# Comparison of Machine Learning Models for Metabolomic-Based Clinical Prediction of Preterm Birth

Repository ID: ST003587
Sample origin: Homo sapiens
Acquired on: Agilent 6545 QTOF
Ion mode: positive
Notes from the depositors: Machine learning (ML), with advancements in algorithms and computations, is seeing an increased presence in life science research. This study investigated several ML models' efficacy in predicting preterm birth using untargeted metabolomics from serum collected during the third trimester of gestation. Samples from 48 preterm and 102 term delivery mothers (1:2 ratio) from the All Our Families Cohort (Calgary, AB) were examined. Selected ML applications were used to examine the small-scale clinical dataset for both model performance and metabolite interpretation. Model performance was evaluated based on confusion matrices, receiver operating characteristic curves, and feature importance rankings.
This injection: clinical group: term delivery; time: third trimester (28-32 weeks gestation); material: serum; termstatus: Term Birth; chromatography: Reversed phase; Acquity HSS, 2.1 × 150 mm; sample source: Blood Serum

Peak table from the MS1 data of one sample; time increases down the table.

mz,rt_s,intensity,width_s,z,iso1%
177.050,212,7.3e2,3,-,-
167.032,212,6.6e2,4,-,-
113.024,212,6.0e2,5,-,-
112.075,212,5.5e2,4,-,-
192.063,212,5.2e2,4,-,-
102.092,212,2.0e3,4,-,-
189.124,212,1.7e3,3,-,-
397.305,212,1.1e3,3,-,-
253.154,212,8.0e2,5,-,-
388.183,212,7.8e2,5,-,-
224.591,213,5.5e2,7,-,-
96.081,213,5.5e2,3,-,-
374.203,213,5.4e2,3,-,-
242.139,213,5.2e2,5,-,-
231.170,213,3.0e3,3,1,13
189.014,213,1.7e3,4,-,-
127.039,213,6.1e2,8,-,-
337.172,213,2.1e3,5,1,18
433.212,213,1.3e3,6,-,-
277.036,214,8.1e2,5,-,-
568.259,214,7.6e2,4,-,-
191.008,214,7.4e2,3,-,-
319.075,214,7.0e2,3,-,-
575.303,214,6.4e2,8,-,-
195.041,214,5.3e2,5,-,-
154.055,214,5.2e2,5,-,-
341.057,214,8.1e2,3,-,-
412.055,214,6.4e2,3,-,-
56.965,214,6.4e2,5,-,-
215.076,214,2.0e3,3,2,18
457.141,214,1.2e3,3,-,-
215.023,214,1.1e3,5,-,-
97.991,214,1.0e3,5,-,-
138.091,214,9.4e2,4,-,-
315.051,214,8.6e2,3,-,-
429.142,214,7.4e2,3,-,-
451.124,214,7.2e2,2,-,-
131.070,214,6.9e2,3,-,-
131.537,214,6.5e2,5,-,-
591.298,214,5.8e2,5,-,-
479.123,215,4.0e3,2,1,13
379.133,215,2.1e3,3,1,18
210.044,215,2.1e3,5,-,-
96.521,215,2.1e3,4,-,-
321.062,215,1.6e3,3,-,-
391.126,215,1.1e3,3,-,-
473.105,215,1.0e3,3,-,-
85.013,215,8.8e2,4,-,-
193.045,215,8.6e2,5,-,-
106.027,215,7.7e2,5,-,-
314.044,215,7.3e2,3,-,-
196.067,215,7.0e2,3,-,-
625.150,215,6.9e2,2,-,-
187.062,215,6.8e2,3,-,-
631.167,215,6.3e2,2,-,-
641.122,215,6.2e2,2,-,-
237.004,215,6.1e2,5,-,-
260.012,215,5.9e2,3,-,-
187.096,215,2.6e3,4,-,-
285.118,215,1.4e3,3,-,-
291.132,215,6.2e2,8,-,-
103.590,215,4.0e3,3,-,-
273.157,215,1.7e3,3,1,18
126.593,215,1.4e3,3,-,-
582.298,215,1.3e3,3,1,30
195.149,215,1.1e3,3,-,-
454.191,215,7.9e2,5,-,-
95.049,215,7.3e2,6,-,-
295.138,215,6.0e2,2,-,-
130.086,215,5.2e2,3,-,-
209.129,216,3.7e3,3,1,12
448.240,216,2.7e3,10,1,22
56.050,216,1.8e3,3,-,-
148.112,216,8.0e2,3,-,-
180.063,216,5.8e2,6,-,-
184.170,216,2.9e3,3,1,14
410.228,216,2.9e3,6,1,20
200.129,216,2.2e3,4,-,-
168.100,216,1.2e3,6,-,-
199.058,216,9.8e2,8,-,-
128.107,216,9.6e2,4,-,-
165.138,216,7.2e2,4,-,-
245.099,216,1.9e3,7,-,-
211.058,216,7.4e2,4,-,-
154.084,217,3.9e3,4,-,-
225.073,217,2.0e3,4,-,-
379.184,217,7.6e2,3,-,-
693.366,217,7.1e2,9,1,44
106.042,217,6.4e2,6,-,-
728.382,217,6.0e2,9,1,53
132.102,217,3.1e3,4,-,-
543.284,217,2.7e3,5,1,27
158.118,217,2.6e3,3,-,-
617.314,217,2.4e3,11,1,35
182.080,217,2.2e3,5,-,-
180.100,217,1.2e3,6,-,-
216.123,217,1.1e3,3,-,-
112.112,217,6.5e2,3,-,-
271.165,217,6.4e2,3,-,-
221.078,217,2.9e3,5,1,15
275.136,217,1.5e3,9,-,-
216.056,217,7.7e2,4,-,-
320.165,217,6.8e2,10,-,-
194.079,217,6.2e2,7,-,-
259.151,218,1.5e3,3,-,-
515.283,218,1.4e3,3,1,30
174.092,218,9.2e2,4,-,-
624.371,218,7.4e2,5,-,-
316.210,218,6.6e2,3,-,-
189.124,219,2.8e3,3,-,-
653.361,219,8.9e2,4,1,42
374.203,219,7.9e2,4,-,-
459.256,219,6.8e2,6,-,-
215.089,219,2.6e3,4,-,-
437.225,219,1.7e3,3,1,23
556.309,219,1.4e3,4,1,33
97.036,220,3.6e3,3,-,-
117.549,220,1.5e3,3,-,-
171.100,220,1.4e3,4,-,-
96.081,220,6.1e2,3,-,-
413.215,220,4.0e3,5,1,19
249.157,220,3.4e3,3,1,18
198.044,220,2.2e3,4,-,-
185.105,220,6.0e2,4,-,-
234.110,221,3.3e3,3,1,14
198.083,221,9.9e2,4,-,-
272.120,221,5.4e2,7,-,-
219.084,221,1.0e3,3,-,-
253.104,221,1.7e3,4,-,-
172.097,221,8.1e2,3,-,-
158.096,221,7.4e2,6,-,-
531.314,222,2.6e3,3,1,23
283.166,222,1.2e3,2,-,-
272.185,222,1.2e3,3,-,-
181.061,222,5.8e2,5,-,-
265.114,222,5.4e2,4,-,-
344.157,222,1.3e3,4,-,-
184.097,222,1.1e3,3,-,-
303.141,222,1.4e3,12,-,-
263.080,222,6.8e2,10,-,-
137.560,223,6.0e2,3,-,-
238.105,223,1.1e3,4,-,-
193.998,223,7.8e2,20,-,-
122.546,223,7.2e2,7,-,-
217.098,223,3.0e3,3,1,15
110.536,223,2.3e3,5,-,-
112.076,223,1.4e3,3,-,-
99.080,223,1.3e3,4,-,-
300.201,223,1.1e3,2,-,-
114.055,223,1.1e3,5,-,-
259.115,223,1.1e3,3,-,-
161.064,223,8.2e2,3,-,-
521.296,223,6.3e2,3,-,-
297.094,223,6.0e2,8,-,-
81.018,224,3.6e3,4,-,-
130.030,224,2.9e3,4,-,-
102.033,224,1.9e3,4,-,-
142.555,224,1.2e3,3,-,-
109.517,224,1.1e3,5,-,-
317.090,224,1.1e3,3,-,-
188.564,224,9.4e2,3,-,-
365.126,224,8.2e2,3,-,-
281.175,224,7.5e2,2,-,-
276.130,224,7.3e2,2,-,-
90.022,224,7.2e2,4,-,-
182.075,224,6.9e2,5,-,-
107.966,224,6.0e2,7,-,-
115.075,224,5.4e2,4,-,-
282.041,224,5.2e2,3,-,-
206.088,224,3.2e3,3,2,23
127.041,224,1.4e3,5,-,-
300.147,224,1.4e3,2,2,40
151.059,224,1.1e3,3,-,-
242.033,224,9.9e2,3,-,-
241.016,224,9.2e2,3,-,-
156.139,224,5.8e2,3,-,-
134.543,224,5.3e2,2,-,-
136.047,224,2.2e3,4,-,-
249.070,224,1.3e3,5,-,-
335.157,224,1.3e3,4,-,-
187.096,224,1.0e3,10,-,-
131.002,224,1.0e3,14,-,-
131.551,224,7.7e2,3,-,-
192.073,224,7.1e2,2,-,-
90.976,224,6.6e2,10,-,-
383.136,224,6.2e2,2,-,-
250.071,224,5.2e2,1,-,-
171.065,224,5.2e2,5,-,-
169.086,225,1.5e3,5,-,-
151.076,225,9.7e2,3,-,-
105.069,225,6.0e2,5,-,-
653.362,225,1.6e3,4,-,-
193.095,225,1.5e3,4,-,-
273.129,225,5.9e2,10,-,-
365.177,226,1.0e3,6,-,-
352.222,226,1.4e3,4,-,-
252.134,226,8.1e2,3,-,-
206.117,226,5.7e2,5,-,-
245.099,226,2.1e3,4,-,-
499.251,226,5.7e2,4,-,-
330.178,227,2.5e3,3,-,-
154.086,227,7.0e2,4,-,-
140.107,227,2.2e3,3,-,-
319.135,227,2.1e3,3,-,-
239.139,227,1.8e3,3,-,-
343.031,227,2.2e3,3,-,-
155.107,227,1.5e3,4,-,-
283.165,227,9.7e2,5,-,-
211.144,227,5.6e2,3,-,-
190.084,228,4.0e3,3,1,9
185.079,228,2.2e3,3,-,-
168.101,228,1.7e3,3,-,-
388.183,228,1.4e3,5,-,-
432.209,228,1.2e3,4,-,-
144.102,229,1.6e3,4,-,-
344.158,229,9.5e2,3,-,-
221.079,229,3.4e3,3,1,11
171.113,229,2.7e3,4,-,-
193.084,229,2.1e3,4,1,14
125.107,229,1.1e3,4,-,-
410.227,229,6.7e2,3,-,-
178.084,229,4.1e3,3,-,-
431.233,229,2.2e3,13,-,-
112.533,229,5.7e2,4,-,-
142.032,229,5.4e2,3,-,-
158.154,230,2.0e3,3,-,-
205.084,230,1.6e3,4,-,-
174.058,230,1.2e3,3,-,-
156.102,230,8.9e2,4,-,-
123.116,230,7.6e2,7,-,-
520.261,230,5.7e2,8,-,-
153.091,230,5.7e2,7,-,-
295.131,230,1.6e3,4,-,-
137.107,230,1.3e3,4,-,-
167.068,230,8.2e2,4,-,-
272.122,230,8.1e2,4,-,-
197.128,230,6.5e2,4,-,-
546.296,230,1.9e3,14,-,-
169.134,230,1.3e3,3,-,-
160.053,230,1.2e3,4,-,-
182.034,230,1.1e3,3,-,-
139.076,230,1.0e3,5,-,-
236.090,230,8.0e2,6,-,-
240.121,230,7.2e2,4,-,-
248.127,230,5.8e2,4,-,-
161.107,230,5.6e2,4,-,-
120.081,230,5.4e2,10,-,-
197.079,231,3.9e3,6,-,-
243.120,231,2.8e3,8,-,-
291.132,231,8.7e2,4,-,-
111.081,231,2.0e3,5,-,-
269.128,231,1.1e3,3,-,-
188.070,231,9.6e2,4,-,-
361.173,231,9.1e2,3,-,-
243.084,231,8.5e2,6,-,-
408.248,231,7.2e2,18,-,-
182.084,231,6.1e2,4,-,-
217.105,231,5.4e2,6,-,-
177.052,231,5.2e2,6,-,-
247.144,231,2.3e3,3,1,21
97.065,231,1.1e3,6,-,-
290.159,231,6.3e2,4,-,-
152.107,231,5.9e2,7,-,-
360.189,231,5.7e2,18,-,-
289.118,231,5.4e2,2,-,-
483.257,232,4.1e3,15,-,-
237.110,232,1.4e3,4,-,-
490.250,232,8.7e2,3,-,-
307.128,232,6.9e2,6,-,-
229.141,232,6.1e2,3,-,-
115.076,232,5.8e2,6,-,-
575.303,232,5.7e2,7,-,-
281.134,232,5.7e2,18,-,-
505.301,232,3.1e3,11,1,26
556.309,232,1.3e3,9,-,-
168.019,232,5.5e2,3,-,-
295.077,232,5.7e2,5,-,-
484.272,233,2.2e3,3,-,-
524.283,233,1.2e3,4,1,36
215.029,233,9.9e2,5,-,-
195.063,233,7.3e2,7,-,-
256.153,233,6.5e2,4,-,-
123.092,233,5.2e2,5,-,-
224.164,234,1.5e3,4,-,-
171.065,234,3.9e3,4,1,11
250.084,234,1.3e3,5,-,-
299.146,234,1.1e3,5,-,-
273.064,234,1.0e3,3,-,-
134.547,234,9.2e2,7,-,-
191.045,234,9.2e2,3,-,-
446.227,234,8.9e2,16,-,-
309.181,234,8.6e2,8,-,-
125.523,234,5.9e2,4,-,-
529.294,234,2.6e3,15,-,-
104.536,234,1.1e3,3,-,-
194.079,234,5.8e2,8,-,-
233.126,235,2.7e3,5,-,-
129.091,235,5.9e2,4,-,-
240.159,235,5.3e2,4,-,-
330.178,235,2.2e3,3,1,17
258.206,235,1.3e3,3,-,-
280.122,235,5.8e2,11,-,-
208.095,235,1.5e3,4,-,-
179.125,236,1.4e3,2,-,-
144.102,236,2.6e3,4,-,-
214.008,236,2.2e3,4,-,-
521.295,236,1.4e3,10,1,29
338.193,236,1.3e3,3,-,-
191.030,236,9.6e2,4,-,-
352.222,236,7.8e2,4,-,-
437.225,236,6.9e2,3,-,-
147.042,236,4.0e3,3,-,-
88.039,236,8.7e2,4,-,-
125.541,236,8.4e2,6,-,-
146.056,236,6.0e2,5,-,-
289.125,237,2.4e3,4,-,-
445.230,237,2.2e3,5,-,-
245.127,237,1.9e3,2,-,-
386.154,237,6.4e2,4,-,-
194.118,237,2.7e3,4,1,15
105.033,237,2.4e3,3,-,-
206.012,237,1.7e3,3,-,-
488.272,237,1.0e3,3,-,-
223.145,237,5.7e2,4,-,-
247.078,237,2.5e3,4,-,-
344.227,237,2.5e3,3,1,13
176.069,237,1.8e3,4,-,-
256.115,237,1.4e3,4,-,-
327.200,237,7.9e2,3,-,-
128.071,237,7.7e2,6,-,-
226.163,237,7.3e2,4,-,-
121.534,237,7.3e2,5,-,-
259.054,237,6.2e2,5,-,-
182.116,237,5.9e2,4,-,-
66.004,237,5.9e2,32,-,-
181.123,237,5.6e2,3,-,-
101.020,238,2.9e3,4,-,-
255.170,238,2.6e3,3,1,16
80.507,238,1.2e3,3,-,-
109.064,238,5.7e2,4,-,-
148.562,238,5.6e2,2,-,-
124.076,238,1.4e3,4,-,-
203.029,238,1.0e3,5,-,-
409.203,238,8.6e2,6,-,-
126.531,238,6.5e2,4,-,-
413.215,238,6.0e2,5,-,-
345.178,238,2.8e3,3,1,21
478.251,238,1.8e3,8,1,24
170.081,238,1.5e3,4,-,-
202.047,238,1.3e3,4,-,-
320.125,238,1.0e3,4,-,-
471.256,238,5.9e2,13,-,-
211.058,239,7.3e2,3,-,-
145.084,239,7.2e2,4,-,-
183.101,239,3.1e3,8,1,12
654.346,239,2.9e3,4,1,31
499.251,239,2.0e3,3,1,24
229.141,239,8.0e2,3,-,-
214.045,239,6.2e2,3,-,-
205.084,239,5.6e2,4,-,-
154.086,239,5.5e2,5,-,-
275.140,239,1.7e3,2,-,-
183.063,239,9.8e2,3,-,-
427.230,239,8.5e2,6,-,-
269.185,239,8.1e2,3,-,-
548.293,239,7.6e2,6,-,-
544.280,239,6.2e2,7,-,-
632.361,239,5.6e2,4,-,-
501.267,240,1.2e3,17,-,-
631.330,240,7.2e2,12,-,-
444.245,240,7.1e2,25,-,-
686.371,240,6.6e2,8,1,40
388.220,240,3.5e3,3,-,-
764.430,240,1.9e3,5,-,-
189.014,240,1.6e3,3,-,-
158.048,240,1.2e3,3,-,-
323.196,240,5.9e2,5,-,-
265.105,240,5.5e2,11,-,-
559.309,240,3.6e3,14,1,24
151.073,240,1.8e3,3,-,-
137.535,240,8.4e2,3,-,-
603.334,240,7.2e2,13,-,-
299.140,240,6.3e2,2,-,-
218.139,240,5.9e2,6,-,-
305.148,241,1.1e3,4,-,-
192.100,241,9.4e2,13,-,-
729.385,241,6.9e2,6,-,-
335.158,241,5.9e2,4,-,-
386.204,241,2.6e3,12,1,19
179.068,241,2.5e3,4,-,-
199.058,241,1.8e3,4,-,-
839.450,241,1.2e3,16,-,-
557.293,241,9.9e2,18,1,36
113.096,241,8.0e2,4,-,-
307.162,241,7.9e2,5,-,-
390.248,241,2.3e3,3,1,19
612.335,241,1.2e3,15,-,-
301.152,241,7.9e2,4,-,-
504.267,241,5.6e2,13,-,-
728.382,242,2.0e3,5,-,-
